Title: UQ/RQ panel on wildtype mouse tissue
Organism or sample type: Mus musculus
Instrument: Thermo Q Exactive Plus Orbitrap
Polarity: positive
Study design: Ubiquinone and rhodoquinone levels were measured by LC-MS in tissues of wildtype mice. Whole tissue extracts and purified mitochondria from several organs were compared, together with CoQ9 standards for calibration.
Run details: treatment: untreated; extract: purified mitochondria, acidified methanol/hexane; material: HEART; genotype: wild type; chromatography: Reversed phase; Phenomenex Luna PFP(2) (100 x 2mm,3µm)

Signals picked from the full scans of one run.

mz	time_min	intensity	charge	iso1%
918.661	4.20	2.0e4	-	-
637.476	4.20	1.9e4	-	-
693.025	4.20	1.8e4	-	-
626.490	4.21	4.9e4	-	-
601.479	4.21	4.8e4	-	-
635.990	4.21	4.7e4	-	-
654.515	4.21	4.6e4	-	-
610.501	4.21	4.0e4	1	52
745.566	4.21	3.4e4	-	-
729.552	4.21	3.3e4	-	-
638.544	4.21	2.6e4	-	-
653.337	4.21	2.6e4	-	-
767.522	4.21	2.5e4	-	-
631.469	4.21	2.2e4	-	-
948.727	4.21	2.1e4	-	-
873.632	4.21	2.0e4	-	-
664.003	4.21	1.8e4	-	-
861.637	4.21	1.8e4	-	-
655.493	4.21	1.8e4	-	-
958.672	4.21	1.6e4	-	-
640.542	4.22	5.1e4	-	-
728.588	4.22	4.8e4	-	-
867.662	4.22	4.7e4	1	87
810.110	4.22	4.4e4	-	-
750.560	4.22	3.8e4	-	-
808.602	4.22	3.5e4	-	-
759.578	4.22	3.4e4	-	-
904.697	4.22	3.3e4	-	-
854.578	4.22	3.0e4	-	-
924.651	4.22	2.9e4	-	-
795.089	4.22	2.1e4	-	-
969.690	4.22	2.1e4	1	73
649.985	4.22	1.6e4	-	-
693.543	4.23	6.4e4	-	-
838.633	4.23	5.9e4	-	-
823.104	4.23	5.6e4	1	31
851.625	4.23	5.4e4	-	-
730.403	4.23	4.6e4	-	-
881.634	4.23	4.0e4	-	-
617.474	4.23	3.9e4	-	-
781.608	4.23	3.3e4	-	-
860.667	4.23	3.1e4	-	-
925.664	4.23	3.1e4	-	-
743.559	4.23	3.0e4	-	-
818.453	4.23	3.0e4	-	-
710.593	4.23	2.8e4	-	-
897.161	4.23	2.6e4	-	-
939.507	4.23	2.5e4	-	-
615.590	4.23	2.5e4	1	58
679.008	4.23	2.4e4	-	-
639.356	4.23	2.3e4	-	-
879.618	4.23	2.3e4	-	-
797.527	4.23	2.0e4	-	-
951.642	4.23	1.8e4	-	-
645.504	4.24	4.5e4	-	-
817.622	4.24	3.0e4	-	-
784.578	4.24	2.8e4	-	-
988.689	4.24	2.5e4	1	81
903.660	4.24	1.9e4	-	-
875.664	4.24	1.8e4	-	-
675.525	4.25	4.7e4	-	-
909.683	4.25	3.5e4	-	-
785.584	4.25	3.4e4	-	-
666.558	4.25	2.6e4	-	-
874.635	4.25	2.5e4	-	-
859.655	4.25	2.3e4	-	-
783.586	4.25	2.1e4	-	-
834.605	4.25	2.0e4	-	-
992.731	4.25	1.7e4	-	-
984.734	4.25	1.6e4	-	-
880.629	4.27	6.3e4	-	-
772.620	4.27	5.3e4	-	-
602.446	4.27	3.8e4	-	-
881.644	4.27	3.6e4	-	-
655.373	4.27	3.6e4	-	-
721.569	4.27	2.2e4	-	-
653.565	4.27	2.1e4	-	-
888.636	4.27	2.0e4	-	-
906.696	4.27	2.0e4	-	-
929.680	4.27	1.8e4	-	-
752.518	4.28	6.2e4	-	-
601.476	4.28	5.7e4	-	-
684.555	4.28	5.5e4	-	-
645.512	4.28	4.2e4	-	-
846.643	4.28	4.1e4	-	-
852.124	4.28	4.0e4	2	98
868.680	4.28	3.8e4	-	-
840.642	4.28	3.8e4	-	-
884.683	4.28	3.6e4	-	-
633.992	4.28	3.4e4	-	-
879.284	4.28	3.2e4	1	51
956.735	4.28	3.2e4	1	67
773.596	4.28	3.2e4	-	-
729.563	4.28	3.2e4	-	-
829.606	4.28	3.1e4	-	-
714.562	4.28	3.0e4	-	-
837.612	4.28	2.9e4	-	-
796.539	4.28	2.8e4	-	-
643.362	4.28	2.8e4	-	-
881.294	4.28	2.7e4	-	-
650.547	4.28	2.6e4	-	-
946.695	4.28	2.6e4	-	-
902.671	4.28	2.5e4	1	86
697.518	4.28	2.5e4	-	-
928.698	4.28	2.4e4	-	-
908.693	4.28	2.3e4	-	-
812.655	4.28	2.3e4	-	-
797.648	4.28	2.2e4	-	-
934.614	4.29	6.3e4	-	-
701.546	4.29	4.3e4	-	-
756.574	4.29	3.9e4	-	-
625.394	4.29	3.8e4	-	-
728.437	4.29	3.8e4	-	-
824.650	4.29	3.7e4	-	-
652.551	4.29	3.6e4	-	-
820.614	4.29	3.3e4	1	55
910.688	4.29	3.3e4	-	-
804.610	4.29	3.1e4	-	-
990.680	4.29	3.1e4	-	-
655.381	4.29	2.9e4	1	32
881.131	4.29	2.8e4	1	55
752.629	4.29	2.7e4	1	52
727.558	4.29	2.7e4	-	-
887.663	4.29	2.4e4	-	-
914.700	4.29	2.1e4	-	-
766.071	4.29	1.9e4	-	-
739.617	4.29	1.9e4	-	-
711.601	4.29	1.8e4	-	-
919.692	4.29	1.8e4	-	-
693.462	4.30	3.3e4	-	-
823.618	4.30	3.1e4	-	-
839.654	4.30	2.9e4	-	-
803.592	4.30	2.7e4	-	-
604.456	4.31	5.9e4	-	-
624.547	4.31	3.5e4	-	-
799.614	4.31	3.4e4	-	-
685.534	4.31	2.9e4	-	-
646.496	4.31	2.3e4	-	-
798.649	4.31	2.2e4	-	-
910.170	4.31	2.2e4	-	-
878.663	4.31	1.8e4	-	-
933.683	4.31	1.6e4	-	-
608.557	4.32	5.7e4	-	-
796.659	4.32	3.2e4	-	-
800.607	4.32	2.9e4	-	-
826.667	4.32	2.3e4	-	-
930.691	4.32	1.8e4	-	-
948.721	4.32	1.8e4	-	-
954.714	4.32	1.6e4	-	-
961.687	4.32	1.6e4	-	-
649.433	4.33	6.6e4	-	-
707.463	4.33	5.9e4	-	-
688.413	4.33	3.7e4	-	-
813.625	4.33	3.2e4	-	-
705.510	4.33	3.2e4	-	-
636.546	4.33	3.1e4	-	-
792.548	4.33	2.8e4	-	-
990.707	4.33	2.8e4	-	-
782.652	4.33	2.6e4	-	-
768.647	4.33	2.4e4	-	-
916.674	4.33	2.2e4	-	-
940.723	4.33	2.0e4	-	-
984.746	4.33	2.0e4	-	-
952.707	4.33	1.9e4	-	-
989.699	4.33	1.9e4	-	-
981.715	4.33	1.7e4	-	-
901.641	4.33	1.7e4	-	-
781.083	4.33	1.7e4	-	-
947.721	4.33	1.6e4	-	-
634.450	4.34	6.4e4	-	-
615.484	4.34	4.5e4	-	-
670.525	4.34	4.4e4	-	-
700.559	4.34	4.4e4	-	-
774.438	4.34	4.2e4	-	-
935.620	4.34	4.2e4	-	-
830.624	4.34	3.9e4	1	68
622.548	4.34	3.4e4	-	-
650.561	4.34	3.3e4	1	49
618.481	4.34	3.2e4	-	-
791.550	4.34	3.2e4	-	-
845.632	4.34	2.9e4	-	-
912.705	4.34	2.9e4	1	73
842.654	4.34	2.5e4	-	-
872.643	4.34	2.5e4	-	-
860.645	4.34	2.4e4	-	-
892.696	4.34	2.3e4	-	-
639.572	4.34	1.9e4	-	-
862.641	4.34	1.8e4	-	-
751.062	4.34	1.8e4	1	75
756.063	4.34	1.6e4	-	-
666.594	4.35	5.6e4	1	35
630.619	4.35	4.9e4	-	-
714.457	4.35	4.6e4	-	-
756.599	4.35	4.2e4	-	-
757.597	4.35	3.9e4	-	-
896.701	4.35	3.9e4	-	-
644.213	4.35	3.6e4	-	-
611.352	4.35	3.6e4	-	-
879.601	4.35	3.0e4	-	-
718.546	4.35	2.8e4	-	-
